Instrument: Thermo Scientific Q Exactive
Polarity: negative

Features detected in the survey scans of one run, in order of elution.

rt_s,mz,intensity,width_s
583,204.913,5.1e4,47
583,222.937,4.8e4,10
583,141.056,4.1e4,72
585,96.970,4.3e5,6
585,119.947,3.6e5,8
585,116.972,2.5e5,42
585,98.967,1.5e5,6
585,223.029,1.4e5,11
585,208.934,1.1e5,11
585,118.969,1.0e5,8
585,121.944,8.5e4,8
585,113.055,7.7e4,94
585,185.118,7.6e4,161
585,192.958,7.1e4,10
585,228.205,4.6e4,39
586,136.863,9.0e4,10
586,155.071,5.8e4,72
586,215.129,5.6e4,17
586,145.087,4.5e4,31
586,146.046,4.5e4,13
586,263.012,3.9e4,41
588,175.984,7.7e4,32
588,180.926,7.4e4,30
588,158.939,6.0e4,16
588,116.043,4.6e4,50
588,130.183,4.0e4,14
589,105.038,3.8e5,71
589,99.047,5.6e4,114
589,149.024,4.1e4,48
590,141.071,1.5e5,6
590,133.050,1.4e5,31
590,128.072,1.1e5,63
590,301.120,7.9e4,13
592,128.045,5.9e4,99
593,286.974,5.5e4,37
593,208.000,3.9e4,21
596,319.077,1.8e5,17
596,94.005,9.0e4,115
596,294.001,7.4e4,19
596,232.026,7.3e4,34
596,100.004,5.7e4,37
596,312.050,4.1e4,19
597,130.040,4.2e5,23
597,233.021,2.4e5,21
597,141.070,1.7e5,21
597,324.006,1.5e5,20
597,188.036,1.4e5,21
597,149.043,1.3e5,21
597,206.002,1.3e5,20
597,290.056,1.1e5,20
597,306.033,1.1e5,19
597,222.012,8.0e4,21
597,326.001,6.6e4,19
597,264.022,6.5e4,19
597,270.039,6.2e4,17
597,244.032,4.9e4,19
597,346.026,4.8e4,20
597,159.102,4.2e4,40
599,100.040,1.1e5,36
599,149.041,6.3e4,21
600,147.986,2.2e5,13
600,126.020,1.0e5,31
600,92.975,7.3e4,65
602,144.030,2.3e5,34
602,140.963,1.7e5,27
602,115.004,1.2e5,11
602,216.900,4.7e4,28
605,141.071,1.6e5,14
605,148.102,1.6e5,17
605,147.987,1.3e5,24
605,235.974,7.6e4,31
605,283.029,7.6e4,27
605,179.035,4.3e4,10
606,234.976,4.4e5,38
606,105.989,3.7e5,77
606,202.026,3.2e5,29
606,236.971,1.8e5,33
606,223.020,1.6e5,35
606,228.932,1.3e5,46
606,123.989,9.9e4,48
606,220.996,9.3e4,31
606,299.006,8.6e4,26
606,222.915,4.9e4,24
607,256.996,8.9e4,29
607,236.992,5.2e4,34
607,280.957,4.4e4,30
607,322.967,4.2e4,30
609,240.964,4.7e4,34
610,223.025,4.9e4,7
610,153.092,4.6e4,7
612,174.105,4.2e5,9
612,132.982,3.8e5,24
612,130.040,3.6e5,9
612,254.171,2.6e5,9
612,297.157,2.3e5,7
612,199.098,1.9e5,9
612,132.030,1.1e5,11
612,380.164,1.1e5,9
612,129.019,1.0e5,10
612,159.015,9.6e4,39
612,361.156,8.9e4,7
612,156.121,7.8e4,7
612,144.975,7.3e4,20
612,320.142,5.6e4,7
612,197.082,4.4e4,10
612,112.104,3.9e4,7
613,90.971,4.1e5,13
613,221.951,3.3e5,11
613,237.092,2.5e5,7
613,201.113,1.4e5,9
613,134.061,1.1e5,10
613,94.030,8.6e4,19
613,261.944,8.5e4,11
613,96.960,5.7e4,9
613,327.916,3.9e4,13
615,171.066,2.8e5,9
615,221.067,2.2e5,7
615,127.077,1.7e5,9
615,116.035,1.5e5,10
615,105.019,1.4e5,10
615,108.022,1.3e5,7
615,343.072,9.7e4,7
615,108.029,9.1e4,12
615,182.057,8.2e4,7
615,192.061,8.1e4,6
615,176.093,7.5e4,11
615,217.107,5.9e4,17
615,125.097,5.3e4,206
615,112.937,5.3e4,11
615,182.010,5.2e4,9
615,213.077,5.0e4,9
615,315.114,4.9e4,6
615,152.072,4.8e4,9
615,215.093,4.6e4,12
615,159.041,4.5e4,6
615,281.039,3.9e4,10
615,127.051,3.9e4,6
616,117.929,1.9e5,14
616,173.057,1.4e5,7
616,99.926,1.2e5,16
616,171.041,9.3e4,6
616,224.056,8.9e4,9
616,114.934,8.8e4,17
616,112.040,7.2e4,12
616,259.057,7.0e4,6
616,139.043,5.8e4,7
616,109.029,5.4e4,10
616,218.043,5.3e4,10
616,272.883,5.3e4,9
618,348.140,3.2e5,7
618,173.082,2.2e5,9
618,136.892,1.7e5,14
618,160.089,1.3e5,9
618,81.046,7.4e4,9
618,135.030,7.1e4,19
618,283.141,6.8e4,7
618,240.155,6.2e4,7
618,125.036,5.8e4,13
618,115.921,5.5e4,26
618,287.065,5.4e4,9
618,118.927,4.7e4,10
618,366.149,4.6e4,24
618,189.077,4.5e4,23
618,221.093,4.4e4,7
619,135.895,5.6e4,13
620,188.939,1.3e5,43
623,313.120,2.8e5,10
623,235.072,1.8e5,10
623,122.072,7.7e4,7
623,166.062,6.8e4,14
625,324.044,4.3e4,6
626,145.014,1.3e5,11
628,281.108,2.3e5,13
628,235.954,1.4e5,26
628,236.953,8.8e4,33
628,251.097,5.9e4,13
628,72.009,5.2e4,43
628,180.031,5.2e4,17
628,314.123,5.1e4,10
628,201.077,4.3e4,20
629,586.178,3.9e5,11
629,238.025,3.5e5,20
629,180.991,8.6e4,10
629,278.044,8.3e4,20
629,327.063,8.1e4,6
629,248.973,7.5e4,143
629,208.935,7.4e4,26
629,236.024,5.5e4,21
629,208.985,5.2e4,6
629,136.077,4.8e4,13
629,249.981,4.6e4,10
629,602.153,4.0e4,13
629,236.002,3.9e4,10
630,181.064,3.1e5,14
630,399.096,2.0e5,13
630,107.050,1.8e5,16
630,354.032,1.8e5,13
630,276.054,1.5e5,14
630,162.056,9.9e4,13
630,358.024,8.3e4,13
